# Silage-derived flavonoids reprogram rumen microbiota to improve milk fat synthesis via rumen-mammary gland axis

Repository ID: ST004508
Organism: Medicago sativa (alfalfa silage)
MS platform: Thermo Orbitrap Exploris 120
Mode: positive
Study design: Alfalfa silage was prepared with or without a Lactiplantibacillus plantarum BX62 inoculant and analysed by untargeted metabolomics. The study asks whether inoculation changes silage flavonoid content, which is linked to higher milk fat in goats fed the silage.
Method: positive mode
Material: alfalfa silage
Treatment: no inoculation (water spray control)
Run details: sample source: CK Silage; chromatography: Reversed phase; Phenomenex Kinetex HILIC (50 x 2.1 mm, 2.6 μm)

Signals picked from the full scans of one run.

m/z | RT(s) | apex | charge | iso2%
366.3728 | 300 | 8.0e6 | 1 | -
473.3608 | 300 | 7.0e6 | 1 | -
377.3258 | 300 | 3.0e6 | - | -
337.2735 | 300 | 2.7e6 | - | -
562.4300 | 300 | 2.6e6 | - | -
482.3296 | 300 | 2.2e6 | - | -
394.3521 | 300 | 2.1e6 | - | -
377.3050 | 300 | 1.9e6 | - | -
453.3940 | 300 | 1.7e6 | - | -
738.5054 | 300 | 1.6e6 | - | -
672.5236 | 300 | 1.5e6 | - | -
345.2785 | 300 | 1.4e6 | - | -
412.3416 | 300 | 1.3e6 | - | -
625.3001 | 300 | 6.9e6 | 1 | -
553.4115 | 300 | 3.5e6 | 2 | -
502.3784 | 300 | 2.8e6 | 2 | -
567.2609 | 300 | 2.5e6 | 1 | -
604.4445 | 300 | 2.4e6 | 2 | -
489.3562 | 300 | 2.4e6 | - | -
399.3081 | 300 | 2.4e6 | - | -
422.3839 | 300 | 2.4e6 | - | -
567.3881 | 300 | 1.8e6 | - | -
628.5005 | 301 | 2.0e6 | - | -
268.2633 | 301 | 1.4e6 | - | -
545.4047 | 301 | 1.2e6 | - | -
1020.7760 | 301 | 2.7e6 | 1 | -
916.6547 | 301 | 2.2e6 | 1 | -
1025.7298 | 302 | 1.8e6 | 1 | -
921.6132 | 302 | 1.6e6 | - | -
1185.5433 | 302 | 9.8e6 | 1 | 23
615.2557 | 302 | 9.4e6 | 1 | 9
578.2508 | 302 | 3.5e6 | - | -
807.5462 | 302 | 2.0e6 | - | -
631.2324 | 302 | 1.7e6 | - | -
589.4272 | 302 | 1.4e6 | - | -
872.6289 | 302 | 6.0e6 | 1 | -
148.4439 | 302 | 3.0e6 | - | -
877.5842 | 302 | 3.0e6 | 1 | -
763.5201 | 302 | 2.8e6 | - | -
148.3209 | 302 | 2.4e6 | - | -
802.5881 | 302 | 2.2e6 | - | -
228.5325 | 302 | 1.3e6 | - | -
833.5582 | 303 | 5.7e6 | 1 | -
584.4743 | 303 | 1.8e6 | 1 | -
623.2850 | 303 | 1.0e7 | 1 | -
758.5605 | 303 | 5.4e6 | 1 | -
540.4439 | 303 | 2.5e6 | - | -
811.5799 | 303 | 2.0e6 | - | -
383.2942 | 303 | 1.9e6 | - | -
714.5364 | 304 | 9.8e6 | 1 | 12
719.4900 | 304 | 4.6e6 | - | -
665.3329 | 304 | 3.9e6 | 1 | -
313.2731 | 304 | 1.8e6 | - | -
570.9125 | 304 | 1.7e6 | - | -
418.3313 | 304 | 1.5e6 | - | -
584.9163 | 304 | 1.2e6 | - | -
789.5339 | 304 | 9.4e6 | 1 | 12
579.2567 | 304 | 3.0e6 | 1 | -
573.4884 | 304 | 2.8e6 | 1 | -
562.3980 | 304 | 1.9e6 | 2 | -
684.5014 | 304 | 1.9e6 | 2 | -
810.5907 | 304 | 1.3e6 | - | -
599.4440 | 304 | 1.3e6 | - | -
1140.8154 | 304 | 1.2e6 | - | -
812.6123 | 304 | 4.2e6 | 1 | -
531.4012 | 304 | 4.0e6 | 2 | -
767.5482 | 304 | 4.0e6 | - | -
340.3571 | 304 | 3.9e6 | 1 | -
582.4320 | 304 | 3.2e6 | 2 | -
399.2892 | 304 | 2.5e6 | - | -
633.4674 | 304 | 2.3e6 | 2 | -
496.4192 | 304 | 1.8e6 | - | -
501.3775 | 304 | 1.5e6 | - | -
577.5180 | 304 | 1.5e6 | 1 | -
435.3937 | 304 | 1.3e6 | - | -
359.2942 | 305 | 7.6e6 | 1 | -
675.4627 | 305 | 4.9e6 | 1 | -
711.4958 | 305 | 4.6e6 | 1 | -
639.2820 | 305 | 3.5e6 | 1 | -
335.2941 | 305 | 3.4e6 | 1 | -
540.3858 | 305 | 3.3e6 | 2 | -
653.4828 | 305 | 3.0e6 | 1 | -
1096.7921 | 305 | 2.4e6 | 1 | -
548.8979 | 305 | 1.7e6 | 2 | -
339.2892 | 305 | 1.6e6 | - | -
539.9143 | 305 | 1.3e6 | - | -
409.3468 | 305 | 1.2e6 | - | -
723.5231 | 305 | 7.4e6 | 1 | 9
349.2732 | 305 | 6.9e6 | 1 | -
768.5853 | 305 | 6.6e6 | 1 | 17
307.2629 | 305 | 6.0e6 | 1 | -
1052.7671 | 305 | 3.1e6 | 1 | 20
662.4883 | 305 | 3.1e6 | 2 | -
766.5684 | 305 | 2.2e6 | - | -
625.5128 | 305 | 2.0e6 | - | -
336.2526 | 305 | 1.9e6 | - | -
761.4781 | 305 | 1.7e6 | 1 | -
526.8888 | 305 | 1.6e6 | 2 | -
619.9666 | 305 | 1.4e6 | - | -
82.2843 | 305 | 1.3e6 | - | -
710.4794 | 305 | 1.2e6 | - | -
363.2889 | 306 | 6.8e6 | 1 | -
722.5387 | 306 | 3.1e6 | - | -
518.3726 | 306 | 2.9e6 | 2 | -
342.2997 | 306 | 2.3e6 | - | -
382.3100 | 306 | 2.2e6 | - | -
713.5187 | 306 | 1.7e6 | 2 | -
764.5590 | 306 | 1.4e6 | 2 | -
406.3315 | 306 | 1.3e6 | 1 | -
631.4381 | 306 | 5.3e6 | 1 | -
609.4547 | 306 | 3.8e6 | 1 | 94
375.2888 | 306 | 3.6e6 | - | -
475.3785 | 306 | 3.0e6 | 1 | -
560.4190 | 306 | 3.0e6 | 2 | -
354.3365 | 306 | 2.8e6 | 1 | -
717.4556 | 306 | 2.5e6 | 1 | -
275.2004 | 306 | 2.1e6 | - | -
465.3101 | 306 | 2.0e6 | - | -
79.0210 | 306 | 1.9e6 | - | -
83.0853 | 306 | 1.5e6 | - | -
1013.6942 | 306 | 1.3e6 | 1 | -
297.2894 | 307 | 5.8e6 | 1 | -
1008.7401 | 307 | 4.9e6 | 1 | 22
323.2943 | 307 | 4.1e6 | - | -
942.7515 | 307 | 3.1e6 | 1 | 29
496.3626 | 307 | 2.8e6 | 2 | -
316.3210 | 307 | 2.1e6 | - | -
314.3054 | 307 | 1.8e6 | - | -
77.3925 | 307 | 1.8e6 | - | -
966.7512 | 307 | 1.6e6 | 1 | -
541.4044 | 307 | 1.4e6 | 1 | -
336.3253 | 307 | 1.3e6 | - | -
491.4100 | 307 | 1.3e6 | - | -
940.7334 | 307 | 1.2e6 | 1 | -
377.3049 | 307 | 4.8e6 | - | -
351.2892 | 307 | 4.2e6 | 1 | -
582.4878 | 307 | 3.7e6 | 1 | -
461.3621 | 307 | 2.3e6 | 1 | -
491.3730 | 307 | 1.9e6 | - | -
454.3312 | 307 | 1.7e6 | - | -
569.4214 | 307 | 1.5e6 | - | -
1030.5281 | 307 | 1.4e6 | 1 | -
730.5389 | 307 | 1.3e6 | - | -
582.4575 | 307 | 9.2e6 | 1 | -
964.7131 | 307 | 7.5e6 | 1 | -
587.4113 | 307 | 5.9e6 | 1 | -
565.4302 | 307 | 4.1e6 | 1 | -
678.5157 | 307 | 2.6e6 | - | -
582.5462 | 307 | 2.5e6 | - | -
589.4430 | 307 | 2.3e6 | 2 | -
474.3476 | 307 | 2.3e6 | 2 | -
72.5006 | 307 | 2.1e6 | - | -
969.6682 | 307 | 1.7e6 | 1 | -
691.5106 | 307 | 1.6e6 | 2 | -
452.3336 | 307 | 1.5e6 | - | -
947.6869 | 307 | 1.4e6 | - | -
794.0793 | 307 | 1.3e6 | - | -
610.4843 | 308 | 4.5e6 | 1 | -
116.0704 | 308 | 3.5e6 | - | -
341.3042 | 308 | 2.7e6 | - | -
372.3103 | 308 | 2.6e6 | 1 | -
70.8120 | 308 | 2.5e6 | - | -
640.4733 | 308 | 2.4e6 | 2 | -
606.2825 | 308 | 1.5e6 | - | -
401.3044 | 308 | 1.2e6 | - | -
920.6871 | 308 | 1.0e7 | 1 | 17
608.5602 | 308 | 7.2e6 | 1 | -
673.4281 | 308 | 4.4e6 | 1 | -
102.1275 | 308 | 2.8e6 | - | -
903.6606 | 308 | 2.0e6 | - | -
128.1432 | 308 | 1.8e6 | - | -
584.4212 | 308 | 7.9e6 | - | -
585.4280 | 308 | 6.9e6 | 1 | -
567.4199 | 308 | 6.6e6 | 1 | -
698.4164 | 308 | 3.7e6 | 1 | -
925.6415 | 308 | 3.5e6 | 1 | -
608.2432 | 308 | 3.4e6 | - | -
903.4904 | 308 | 2.9e6 | - | -
521.4041 | 308 | 2.6e6 | 1 | -
74.0963 | 308 | 2.1e6 | - | -
693.3631 | 308 | 1.8e6 | 1 | -
70.5704 | 308 | 1.6e6 | - | -
948.7175 | 308 | 1.5e6 | - | -
376.3202 | 308 | 1.3e6 | - | -
543.3858 | 309 | 7.5e6 | 1 | 7
565.2439 | 309 | 6.4e6 | 1 | -
629.4025 | 309 | 5.8e6 | 1 | 16
538.4300 | 309 | 4.9e6 | 1 | -
566.4615 | 309 | 4.1e6 | 1 | -
226.2160 | 309 | 2.2e6 | - | -
212.2007 | 309 | 2.2e6 | - | -
240.2321 | 309 | 1.8e6 | - | -
607.5027 | 309 | 1.3e6 | - | -
897.5908 | 309 | 1.3e6 | - | -
881.6155 | 309 | 4.3e6 | 1 | -
859.6346 | 309 | 2.6e6 | 1 | -
904.6948 | 309 | 2.1e6 | - | -
198.1851 | 309 | 1.6e6 | - | -
593.3100 | 310 | 8.7e6 | 1 | 9
673.5875 | 310 | 4.8e6 | 1 | -
